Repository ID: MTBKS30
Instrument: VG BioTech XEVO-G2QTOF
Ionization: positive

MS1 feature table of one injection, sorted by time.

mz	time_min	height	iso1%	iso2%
565.217	4.90	1.1e3	34	-
311.239	4.90	6.8e2	-	-
810.351	4.90	6.1e2	-	-
207.065	4.90	5.6e2	-	-
594.292	4.90	1.3e3	-	-
549.215	4.90	8.8e2	-	-
563.240	4.90	7.2e2	-	-
611.320	4.90	6.4e2	-	-
426.302	4.91	8.1e2	-	-
451.249	4.91	7.7e2	-	-
725.305	4.91	9.9e2	-	-
585.232	4.91	7.0e2	-	-
207.137	4.91	5.5e2	-	-
408.301	4.91	6.4e2	-	-
449.231	4.91	6.2e2	-	-
461.234	4.92	1.6e3	-	-
563.248	4.92	1.3e3	-	-
565.211	4.92	1.3e3	48	-
549.224	4.92	7.5e2	-	-
426.309	4.92	1.0e3	-	-
441.210	4.92	6.2e2	-	-
173.132	4.92	5.5e2	-	-
339.108	4.92	1.4e3	-	-
547.203	4.92	1.3e3	-	-
623.378	4.92	7.6e2	-	-
387.266	4.92	7.4e2	-	-
864.319	4.92	6.0e2	41	-
187.096	4.92	5.6e2	-	-
301.217	4.92	5.5e2	-	-
522.214	4.92	1.3e3	36	-
567.229	4.92	1.1e3	36	-
487.269	4.92	9.0e2	-	-
604.356	4.92	8.4e2	-	-
1246.651	4.92	6.9e2	-	-
283.171	4.92	6.6e2	-	-
545.238	4.92	5.8e2	-	-
303.233	4.92	5.6e2	-	-
585.241	4.92	9.2e2	-	-
291.214	4.92	8.3e2	-	-
567.220	4.93	9.1e2	-	-
365.146	4.93	7.3e2	-	-
787.327	4.93	6.9e2	-	-
1247.671	4.93	6.0e2	-	-
605.367	4.93	1.1e3	50	-
467.239	4.93	9.6e2	-	-
1194.575	4.93	9.2e2	-	-
809.428	4.93	8.6e2	-	-
785.427	4.93	6.8e2	-	-
387.273	4.93	5.5e2	-	-
621.367	4.93	1.7e3	-	-
585.345	4.93	9.0e2	-	-
317.248	4.93	6.3e2	-	-
215.180	4.93	6.1e2	-	-
587.360	4.93	6.0e2	-	-
641.234	4.93	5.6e2	-	-
827.445	4.93	1.6e3	-	-
659.263	4.93	9.1e2	-	-
469.257	4.94	7.8e2	-	-
285.217	4.94	5.6e2	-	-
367.125	4.94	7.6e2	-	-
444.321	4.94	5.8e2	-	-
1194.561	4.94	1.8e3	38	-
624.266	4.94	8.3e2	-	-
201.164	4.94	7.2e2	-	-
828.455	4.94	6.6e2	-	-
990.514	4.94	6.1e2	-	-
485.246	4.94	5.8e2	-	-
389.284	4.94	5.6e2	-	-
311.236	4.94	1.2e3	-	-
827.436	4.94	1.2e3	-	-
604.363	4.94	9.1e2	-	-
647.374	4.94	8.5e2	-	-
409.140	4.94	7.4e2	-	-
253.196	4.94	6.5e2	-	-
285.228	4.94	5.6e2	-	-
1013.497	4.94	1.2e3	53	-
622.267	4.94	7.4e2	42	-
809.451	4.94	6.7e2	-	-
303.229	4.94	6.0e2	-	-
622.363	4.94	5.5e2	-	-
1031.512	4.94	1.4e3	-	-
391.125	4.94	9.8e2	-	-
637.315	4.95	8.5e2	-	-
271.206	4.95	6.9e2	-	-
571.188	4.95	5.9e2	-	-
285.222	4.95	9.5e2	-	-
315.143	4.95	7.9e2	-	-
647.383	4.95	7.3e2	42	-
659.258	4.95	7.1e2	-	-
409.135	4.95	6.1e2	-	-
1031.501	4.95	1.2e3	-	-
1193.592	4.96	8.7e2	-	-
635.307	4.96	8.4e2	-	-
453.257	4.96	6.4e2	-	-
641.255	4.96	8.6e2	-	-
637.301	4.96	1.5e3	30	-
1193.548	4.96	1.5e3	-	-
315.139	4.96	8.4e2	-	-
989.516	4.96	5.5e2	-	-
551.228	4.96	1.2e3	35	-
